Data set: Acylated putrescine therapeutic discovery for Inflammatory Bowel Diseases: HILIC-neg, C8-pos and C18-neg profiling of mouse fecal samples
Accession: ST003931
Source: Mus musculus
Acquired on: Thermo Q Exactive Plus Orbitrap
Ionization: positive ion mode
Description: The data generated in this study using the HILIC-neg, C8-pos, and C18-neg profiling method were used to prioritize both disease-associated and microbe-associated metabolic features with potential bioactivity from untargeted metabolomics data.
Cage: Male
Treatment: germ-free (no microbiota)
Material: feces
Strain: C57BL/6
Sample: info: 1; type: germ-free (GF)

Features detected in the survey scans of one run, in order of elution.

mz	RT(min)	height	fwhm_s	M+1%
817.708	12.03	2.0e5	4	50
843.742	12.04	2.4e5	6	-
838.786	12.05	6.9e5	6	53
897.731	12.06	1.1e6	5	60
668.635	12.09	8.4e5	4	53
673.590	12.10	7.3e5	4	48
324.893	12.11	2.3e5	258	-
890.887	12.11	2.2e5	4	62
768.723	12.12	4.9e5	6	59
741.595	12.13	1.8e5	4	-
735.684	12.14	2.6e5	5	28
1054.297	12.15	4.8e5	3	104
734.681	12.15	5.0e5	4	-
916.833	12.17	1.1e6	4	68
923.746	12.17	6.8e5	5	69
688.608	12.17	4.1e5	6	-
912.687	12.17	1.7e5	4	-
715.579	12.17	4.9e5	5	54
683.653	12.17	4.8e5	4	29
701.612	12.19	6.5e5	4	20
682.650	12.19	9.7e5	4	-
687.605	12.19	7.7e5	6	-
258.206	12.19	8.2e5	352	-
661.589	12.19	2.4e5	4	-
866.817	12.22	6.7e5	4	64
873.731	12.22	3.9e5	5	73
933.789	12.24	7.6e5	4	66
713.621	12.24	5.3e5	6	55
384.371	12.28	2.6e5	4	15
383.367	12.29	7.6e5	4	-
853.705	12.30	8.7e5	4	52
431.352	12.31	5.8e5	5	-
852.697	12.31	2.3e5	4	-
869.678	12.31	1.7e5	4	-
831.723	12.31	9.6e5	5	58
892.833	12.31	5.8e5	4	-
899.747	12.31	4.7e5	4	53
432.356	12.32	1.7e5	5	-
893.836	12.32	3.7e5	4	-
710.681	12.38	4.0e5	5	52
424.402	12.38	3.2e5	10	-
399.400	12.38	2.4e5	4	29
717.595	12.38	2.4e5	5	55
670.650	12.39	3.9e5	5	51
679.639	12.39	1.9e5	4	50
675.605	12.40	6.8e5	5	53
925.763	12.40	2.3e5	5	-
848.749	12.40	1.7e5	3	70
918.849	12.41	3.3e5	4	65
926.766	12.41	2.0e5	4	38
423.399	12.44	8.8e5	10	-
727.636	12.47	3.8e5	5	47
722.681	12.47	2.3e5	5	-
935.804	12.50	5.2e5	4	70
930.849	12.51	8.0e5	5	62
885.789	12.59	5.9e5	5	70
296.921	12.60	2.5e5	256	-
329.005	12.62	2.9e5	311	-
677.621	12.62	1.8e5	4	43
956.865	12.63	2.2e5	5	-
926.818	12.64	1.7e5	5	-
920.860	12.66	4.0e5	5	74
925.814	12.66	2.5e5	4	-
906.849	12.68	5.9e5	5	70
911.804	12.69	3.9e5	5	66
409.312	12.71	2.0e5	120	-
703.636	12.72	3.1e5	4	56
698.682	12.72	2.0e5	4	44
937.820	12.78	2.4e5	4	62
932.865	12.79	3.2e5	5	63
922.875	12.81	4.8e5	4	70
927.830	12.81	3.1e5	5	82
573.406	12.94	1.8e5	105	-
913.820	12.96	1.8e5	6	55
908.864	12.97	2.2e5	7	69
298.199	12.99	2.0e5	142	-
408.309	12.99	7.6e5	137	-
306.277	12.99	6.8e5	134	-
252.045	13.01	2.7e5	113	-
370.387	13.11	5.0e5	275	-
278.245	13.11	4.3e5	133	-
361.327	13.19	7.4e5	124	-
376.297	13.20	2.7e5	101	-
915.793	13.25	2.2e5	5	73
910.837	13.26	3.1e5	5	68
280.188	13.34	3.0e5	123	-
993.876	13.37	4.4e5	5	76
988.921	13.37	5.8e5	5	74
315.337	13.41	2.7e5	148	-
332.948	13.41	2.9e5	126	-
486.867	13.41	1.8e5	90	-
257.267	13.45	4.9e5	467	-
366.030	13.45	2.6e5	139	-
220.934	13.47	8.1e5	164	-
264.961	13.47	3.0e5	148	-
238.067	13.47	4.9e5	132	-
226.951	13.50	1.8e5	120	-
436.905	13.50	1.7e5	74	-
417.369	13.52	5.1e5	298	-
288.922	13.53	1.0e6	164	-
409.383	13.53	2.2e5	8	39
344.875	13.54	3.6e5	90	-
504.893	13.54	2.1e5	60	15
394.919	13.54	2.0e5	101	-
990.937	13.54	7.2e5	5	79
995.892	13.54	5.5e5	5	72
480.851	13.55	2.7e5	90	-
442.922	13.55	2.5e5	89	-
330.068	13.57	2.4e5	123	-
350.892	13.59	7.5e5	124	-
246.944	13.59	5.9e5	127	-
548.838	13.59	1.7e5	69	-
243.215	13.62	8.6e5	203	-
270.243	13.62	2.3e5	200	-
245.132	13.62	2.0e5	164	-
298.042	13.66	5.3e5	140	-
418.880	13.66	5.2e5	113	-
412.863	13.66	3.5e5	97	-
232.928	13.66	2.0e5	106	-
258.944	13.66	2.6e5	97	-
356.909	13.66	2.3e5	117	-
326.931	13.68	4.0e5	106	-
297.223	13.69	2.3e5	128	-
237.010	13.70	1.7e5	125	-
294.920	13.77	2.5e5	83	-
222.994	13.81	4.9e5	102	-
227.183	14.09	3.4e5	320	-
409.383	14.15	2.3e5	11	-
1057.987	14.28	5.9e5	6	38
1056.983	14.31	7.0e5	6	-
1061.939	14.35	1.9e5	8	82
246.944	14.39	1.7e5	8	-
282.905	14.40	4.3e5	7	6
288.922	14.40	1.8e5	13	6
344.875	14.41	1.8e5	6	-
228.933	14.42	3.6e5	8	5
350.892	14.42	2.5e5	7	-
296.921	14.43	2.6e5	9	7
